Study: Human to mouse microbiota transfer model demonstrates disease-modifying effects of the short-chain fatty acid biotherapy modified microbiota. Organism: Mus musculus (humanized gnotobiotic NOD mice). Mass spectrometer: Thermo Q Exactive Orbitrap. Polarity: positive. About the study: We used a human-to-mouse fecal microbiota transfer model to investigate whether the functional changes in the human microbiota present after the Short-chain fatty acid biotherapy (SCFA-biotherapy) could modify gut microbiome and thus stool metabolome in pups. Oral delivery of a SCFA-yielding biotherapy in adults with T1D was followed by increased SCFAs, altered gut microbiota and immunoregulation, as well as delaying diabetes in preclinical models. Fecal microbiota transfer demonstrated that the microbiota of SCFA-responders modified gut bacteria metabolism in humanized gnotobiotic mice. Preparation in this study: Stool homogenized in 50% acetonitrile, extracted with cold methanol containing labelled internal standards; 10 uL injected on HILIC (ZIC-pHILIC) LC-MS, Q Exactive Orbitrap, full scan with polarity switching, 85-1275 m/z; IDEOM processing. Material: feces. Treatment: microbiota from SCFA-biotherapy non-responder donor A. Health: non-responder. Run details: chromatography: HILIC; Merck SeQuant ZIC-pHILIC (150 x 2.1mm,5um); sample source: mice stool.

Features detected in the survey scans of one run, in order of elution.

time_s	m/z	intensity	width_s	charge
1173	339.1548	1.8e6	53	1
1175	236.1499	1.2e6	28	-
1176	227.1588	5.0e6	30	-
1177	282.1569	1.2e6	23	-
1180	410.2014	1.3e6	46	-
1180	359.1959	1.2e6	25	-
1183	316.1746	4.4e6	33	1
1184	409.1970	4.4e6	38	-
1185	345.1815	2.4e6	27	-
1185	273.1566	1.8e6	18	-
1185	280.1398	1.5e6	38	-
1186	234.1096	2.6e6	24	-
1187	387.2493	1.1e6	145	-
1188	309.1814	1.8e6	43	-
1189	454.3475	5.1e6	271	-
1189	148.0971	2.9e6	69	-
1189	265.1548	1.7e6	41	-
1191	157.5972	1.2e6	26	-
1192	146.1371	3.5e6	28	-
1192	260.1971	2.9e6	17	-
1193	213.1353	1.7e6	25	-
1193	374.2369	1.4e6	111	-
1194	196.1168	1.3e6	27	-
1196	271.1656	3.0e6	59	1
1196	428.2151	2.1e6	28	-
1196	308.1974	1.7e6	35	-
1196	228.1698	1.4e6	16	-
1196	128.9537	1.3e6	112	-
1197	136.0971	2.7e6	36	-
1197	288.1711	1.5e6	34	-
1198	332.1981	1.3e6	47	-
1199	338.2078	1.4e6	62	-
1199	342.1393	1.2e6	26	-
1199	290.1508	1.2e6	24	-
1200	213.0993	3.5e6	226	-
1200	454.2194	1.1e6	19	-
1201	260.1496	3.7e6	41	-
1201	326.2080	1.4e6	28	-
1201	305.1710	1.2e6	27	-
1202	342.2110	5.5e6	18	1
1202	145.1201	2.8e6	16	-
1202	228.1433	4.3e6	30	-
1202	368.2179	1.2e6	26	-
1203	302.1870	1.2e6	37	-
1205	393.2246	3.1e6	43	-
1205	207.1134	2.9e6	28	1
1206	147.1131	2.0e6	23	-
1206	357.1793	1.9e6	24	-
1206	329.1703	1.9e6	70	-
1206	253.1747	1.1e6	18	-
1207	257.1614	1.1e6	18	-
1208	256.1659	2.2e6	27	-
1208	274.2131	1.4e6	17	-
1208	267.1345	1.4e6	26	-
1209	137.6102	3.7e6	16	-
1209	206.1392	2.7e6	26	-
1209	246.1344	1.7e6	24	-
1209	537.2449	1.5e6	13	-
1209	334.2131	1.2e6	18	-
1210	370.2335	4.2e6	22	-
1210	139.1233	1.4e6	34	-
1211	393.1694	4.7e6	26	1
1211	348.1922	3.5e6	22	-
1211	227.1502	1.5e6	26	-
1212	362.2010	3.0e6	24	-
1212	303.1677	2.2e6	14	-
1213	306.1816	1.3e6	36	-
1214	215.6554	3.2e6	15	2
1214	137.1076	2.2e6	31	-
1215	465.2717	3.2e6	13	1
1216	380.1819	4.2e6	26	-
1217	331.1861	1.4e6	35	-
1217	449.2405	1.1e6	22	-
1217	296.1497	1.1e6	36	-
1218	282.1816	4.1e6	32	1
1218	392.2185	3.6e6	18	-
1218	264.1713	2.5e6	34	-
1218	299.1429	1.5e6	21	-
1218	263.1610	1.5e6	21	-
1219	336.1922	2.2e6	27	-
1220	337.1757	2.0e6	27	-
1220	425.2143	1.1e6	58	-
1223	326.1703	1.8e6	12	-
1223	182.1294	1.3e6	24	-
1224	280.1660	3.0e6	16	1
1224	325.1761	2.0e6	35	-
1224	301.1758	1.9e6	39	-
1224	149.1076	1.7e6	45	-
1224	155.1182	1.6e6	20	-
1225	312.1919	3.9e6	20	1
1225	224.1291	2.6e6	65	-
1225	367.1861	2.2e6	19	1
1225	418.2198	1.6e6	15	1
1225	276.1709	1.3e6	22	-
1225	424.2083	1.3e6	19	-
1226	309.1659	4.3e6	34	-
1226	445.2420	1.9e6	15	-
1226	421.1967	1.1e6	13	-
1227	322.1766	2.8e6	42	1
1227	338.1461	2.0e6	27	-
1227	242.1503	1.3e6	17	-
1227	292.1519	1.1e6	18	2
1228	366.2019	1.6e6	27	-
1228	394.1978	1.2e6	26	-
1229	268.1658	5.5e6	27	1
1229	356.1823	2.4e6	26	1
1229	340.1875	2.0e6	30	-
1229	179.1183	1.9e6	81	-
1229	391.2345	1.6e6	19	-
1229	395.2016	1.2e6	24	-
1231	295.1657	2.3e6	41	-
1231	402.2344	1.1e6	17	-
1232	373.1732	3.0e6	40	-
1232	296.1611	1.5e6	14	-
1233	359.1632	1.9e6	21	-
1233	217.1551	1.5e6	15	-
1234	398.2275	1.5e6	23	-
1235	384.2126	3.0e6	25	-
1235	451.2557	1.5e6	11	-
1235	357.2497	1.1e6	12	-
1236	383.2290	1.8e6	9	-
1237	327.1917	5.4e6	19	-
1239	251.1395	3.8e6	16	-
1239	377.2187	3.4e6	13	1
1239	355.1865	2.2e6	44	-
1240	293.1607	3.2e6	18	1
1241	201.1239	3.6e6	29	-
1241	302.1715	3.3e6	15	-
1241	407.2292	3.3e6	12	1
1241	243.1704	1.4e6	21	-
1242	97.9914	4.5e6	195	-
1242	153.1026	4.4e6	24	1
1242	341.2193	3.3e6	10	1
1242	367.2342	3.0e6	14	1
1242	332.1693	2.3e6	25	-
1242	159.6234	1.2e6	11	-
1242	481.2148	1.1e6	16	1
1243	372.2127	4.0e6	27	-
1243	316.1870	1.6e6	14	-
1244	316.1612	2.4e6	28	-
1244	333.1778	1.5e6	13	-
1245	324.1915	3.0e6	28	1
1245	250.1555	3.0e6	18	1
1245	281.1501	3.0e6	20	1
1245	310.1761	2.5e6	28	-
1245	353.1703	1.4e6	18	-
1245	326.1714	1.3e6	18	-
1245	318.1788	1.2e6	5	-
1245	369.1654	1.2e6	46	-
1245	383.1808	1.1e6	21	-
1246	401.2506	3.1e6	9	-
1246	371.1813	2.9e6	51	-
1246	274.1394	2.2e6	50	1
1246	116.1072	1.9e6	21	-
1246	361.1755	1.5e6	15	-
1246	100.0757	1.4e6	11	-
1247	273.1273	1.2e6	13	-
1248	411.2355	3.7e6	13	1
1248	232.0973	1.6e6	49	-
1248	381.1655	1.2e6	24	-
1249	416.2064	5.4e6	25	-
1249	115.0948	1.3e6	16	-
1249	249.1450	1.2e6	17	-
1251	120.1021	5.6e6	22	1
1251	200.1399	2.0e6	19	-
1252	357.2247	2.1e6	13	-
1252	117.1024	1.9e6	16	-
1252	100.0758	1.4e6	23	-
1252	278.1867	1.3e6	22	-
1252	336.1734	1.2e6	15	-
1253	352.1869	5.0e6	23	-
1253	287.6694	3.4e6	16	-
1253	255.6557	1.6e6	11	-
1253	263.1393	1.6e6	40	-
1253	306.1341	1.2e6	24	-
1253	301.1883	2.7e6	18	-
1253	165.1026	2.4e6	39	-
1253	413.2512	2.1e6	14	-
1253	403.2070	1.9e6	19	-
1253	401.2414	1.9e6	9	-
1253	370.1973	1.8e6	37	-
1253	402.2220	1.6e6	14	-
1253	272.1972	1.5e6	24	-
1253	431.2596	1.2e6	17	-
1254	236.1499	2.1e6	18	-
1254	527.2354	1.8e6	10	-
1255	270.1443	4.7e6	18	1
1255	298.1897	4.0e6	13	-
1255	362.2039	2.6e6	14	-
1255	265.1189	1.4e6	30	-
1256	123.0918	5.4e6	34	-
1256	344.1909	2.4e6	10	-
1256	293.1698	2.4e6	14	-
1257	415.2061	5.5e6	28	-
1257	323.1600	4.9e6	15	-
1257	341.1710	4.9e6	23	-
1259	266.1496	3.6e6	12	-
1259	399.1750	2.5e6	35	-
1259	303.1685	1.1e6	14	-
1260	150.1128	2.7e6	22	-
1260	302.1433	1.6e6	19	-
1260	359.2009	1.6e6	25	-
1261	137.6102	3.7e6	11	-
1261	444.2346	2.4e6	11	1
1261	391.2169	2.3e6	18	-
1261	428.2056	1.4e6	15	-
1261	228.1705	1.2e6	24	-
1261	206.1584	1.1e6	14	-
1262	284.1607	1.2e6	21	-
1263	373.1972	4.7e6	15	-
1263	274.2128	2.0e6	14	-
1263	442.2192	1.1e6	19	-
1264	429.2463	2.6e6	20	1
1264	224.1407	1.8e6	15	-
1264	342.1742	1.1e6	19	-
1265	309.1664	2.3e6	18	-
1265	325.1885	2.1e6	17	-
1266	262.1554	4.0e6	23	-
1267	435.1975	1.3e6	15	-
1268	297.1448	4.3e6	25	-
1268	366.1857	4.3e6	22	-
1268	139.0182	3.8e6	481	-
1268	194.1181	2.2e6	174	-
1268	244.1654	1.5e6	17	-
1268	338.1715	1.5e6	25	-
1268	426.2011	1.4e6	14	-
1268	110.0602	1.2e6	13	-
1269	327.1553	3.4e6	38	1
1269	317.0975	2.8e6	19	-
1269	166.1077	1.6e6	19	-
1269	384.1941	1.5e6	14	-
1269	283.1294	1.5e6	12	-
1269	291.1555	1.4e6	23	-
1269	270.1930	1.3e6	34	-
1269	308.1610	1.3e6	14	-
1270	147.1131	3.4e6	14	-
1270	239.1647	2.0e6	13	-
1271	340.1873	4.3e6	13	1
1271	239.1193	2.5e6	15	-
1271	106.0864	2.1e6	23	-
1271	239.0996	1.7e6	9	-
1271	134.1178	1.6e6	18	-
1271	409.1641	1.2e6	10	-
1271	125.0381	1.1e6	39	-
1272	374.1926	4.0e6	14	-
1272	324.1566	1.5e6	16	-
1272	348.1971	1.5e6	19	-
1273	130.0865	2.5e6	20	-
1273	377.2031	2.0e6	21	-
1274	383.1936	5.6e6	17	-
1274	136.0971	3.9e6	23	-
1274	425.1916	3.3e6	25	-
1274	275.1508	1.6e6	23	-
1274	433.2184	1.1e6	14	-
1275	244.1381	5.7e6	33	-
1275	368.1819	3.6e6	17	1
1275	386.1922	2.5e6	19	-
1275	465.2092	2.2e6	21	1
1275	270.1550	1.6e6	10	-
1276	357.1656	1.8e6	36	-
1276	286.6618	1.4e6	5	-
1276	228.1234	1.4e6	28	-
1276	213.1583	1.2e6	9	-
1276	429.1876	1.1e6	8	-
1277	296.1608	2.4e6	18	-
1277	306.1655	2.2e6	18	-
1277	438.2283	1.3e6	20	-
1277	418.1910	1.3e6	18	-
1280	359.1815	5.5e6	26	-
1280	398.1923	5.4e6	27	-
1280	417.1863	5.1e6	20	-
1280	416.1545	4.2e6	17	1
1280	404.2029	2.4e6	11	-
1280	252.1344	1.9e6	14	-
1280	155.1183	1.4e6	27	-
1280	525.2300	1.3e6	14	-
1280	463.1954	1.1e6	19	-
1280	248.1396	1.1e6	21	-
1281	442.1992	2.7e6	11	1
1281	202.1444	2.1e6	17	-
1282	421.1821	1.3e6	32	-
1283	260.1972	1.6e6	12	-
1284	495.2194	3.3e6	12	1
1284	407.2024	2.7e6	13	-
1284	454.2035	2.0e6	37	-
1284	331.1500	4.3e6	15	-
1284	437.1401	3.0e6	19	-
1284	256.1385	2.0e6	29	-
1285	415.1713	4.3e6	23	-
1285	236.1761	2.4e6	24	-
1285	327.2031	2.1e6	18	-
1285	214.1554	1.9e6	11	-
1285	229.1550	1.6e6	13	-
1286	259.1405	2.4e6	18	-
1287	116.0708	4.0e6	15	1
1287	132.1022	1.5e6	22	-
1287	377.1186	1.2e6	17	-
1288	115.0868	1.2e6	10	-
1289	229.1663	1.8e6	17	-
1289	359.1619	1.5e6	15	-
1290	389.1924	5.4e6	15	-
1291	285.1449	5.0e6	91	-
1291	195.1134	2.6e6	39	-
1291	237.1237	1.8e6	18	-
1291	405.1870	1.7e6	56	-
1291	141.0512	1.1e6	354	-
1292	330.1547	2.1e6	26	-
1292	390.1898	1.9e6	15	-
1293	166.0900	1.1e6	69	-
1293	362.1925	1.1e6	9	-
1293	180.1023	1.1e6	27	-
1294	164.1286	4.5e6	20	1
1294	375.1756	2.8e6	27	-
1294	377.1919	1.7e6	18	-
1294	282.1558	1.3e6	20	-
1294	280.1293	1.2e6	28	-
1295	387.1767	2.6e6	24	1
1295	385.1608	1.1e6	27	-
1296	276.1561	5.7e6	52	1
1296	274.1397	4.6e6	31	1
1296	345.1659	4.6e6	26	-
1296	162.0765	4.1e6	36	-
1296	406.1331	3.3e6	14	-
1296	328.1553	1.9e6	13	-
1296	238.1357	1.5e6	15	-
1296	307.1491	1.5e6	9	2
1296	448.2086	1.4e6	39	-
1296	315.6532	1.4e6	11	-
1296	419.2138	1.3e6	17	-
1297	393.1875	3.6e6	15	1
1298	311.1412	2.8e6	15	1
1298	303.1842	2.2e6	11	-
1298	141.1138	1.7e6	88	-
1298	363.1530	1.2e6	15	-
1298	262.1764	1.2e6	14	-
1299	343.1986	3.8e6	16	-
1299	409.1817	1.5e6	21	-
1299	156.1499	1.5e6	124	-
1299	273.1566	1.4e6	11	-
1299	303.2021	1.3e6	6	-
1299	475.1928	1.1e6	18	-
1300	122.0812	3.6e6	25	-
1300	252.1345	2.2e6	14	-
1300	329.1841	1.6e6	13	-
1300	192.6164	1.1e6	16	-
1301	423.1980	4.6e6	14	1
1301	130.0865	2.9e6	13	-
1301	211.1446	2.0e6	20	-
1301	167.1184	1.9e6	16	-
1301	325.1397	1.4e6	38	-
1301	144.1023	1.3e6	14	-
1302	260.1496	3.0e6	32	1
1302	254.1502	2.2e6	18	1
1302	511.2147	1.5e6	12	1
1303	181.1340	2.7e6	26	1
1304	481.2037	5.5e6	16	1
1305	266.1240	1.7e6	28	-
1305	249.1241	1.1e6	30	-
1306	152.0921	3.1e6	23	1
1307	117.1024	1.8e6	22	-
1308	270.1338	1.9e6	29	-
1308	175.1446	1.5e6	17	1
1310	432.1492	1.2e6	22	1
1312	164.0672	1.1e6	96	-
1314	453.1350	2.1e6	21	1
1315	318.1538	1.3e6	30	-
1316	354.1817	3.0e6	57	-
1316	189.1240	1.5e6	27	-
1317	319.2008	1.1e6	15	-
1318	214.1083	3.1e6	23	1
1318	135.0919	2.2e6	44	-
1318	159.1131	1.5e6	26	-
1319	332.1710	1.5e6	38	-
1319	206.1393	1.3e6	18	-
1321	345.1469	3.0e6	19	1
1321	200.1118	2.9e6	16	-
1321	319.1112	1.8e6	17	-
1321	271.1287	1.8e6	29	-
1321	327.1362	1.6e6	17	1
1321	154.0866	1.3e6	31	-
1321	313.1394	1.1e6	42	-
1321	216.1236	1.1e6	41	-
1322	189.1351	2.3e6	20	1
1323	97.9915	4.7e6	7	-
1324	422.1280	2.4e6	18	-
1325	379.1716	2.8e6	21	-
1327	439.1929	4.9e6	13	1
1327	337.1719	2.0e6	15	1
1328	146.1655	4.2e6	180	-
1329	244.1185	1.1e6	24	-
1330	275.1718	2.0e6	16	1
1331	191.0772	1.2e6	15	-
1333	169.0952	3.8e6	15	1
1333	129.1025	3.4e6	26	1
1333	191.1031	2.9e6	14	-
1334	247.1293	4.5e6	29	-
1334	358.2008	2.9e6	15	-
1334	155.1274	2.6e6	12	-
1335	226.0869	1.2e6	15	-
1336	291.1550	1.2e6	24	-
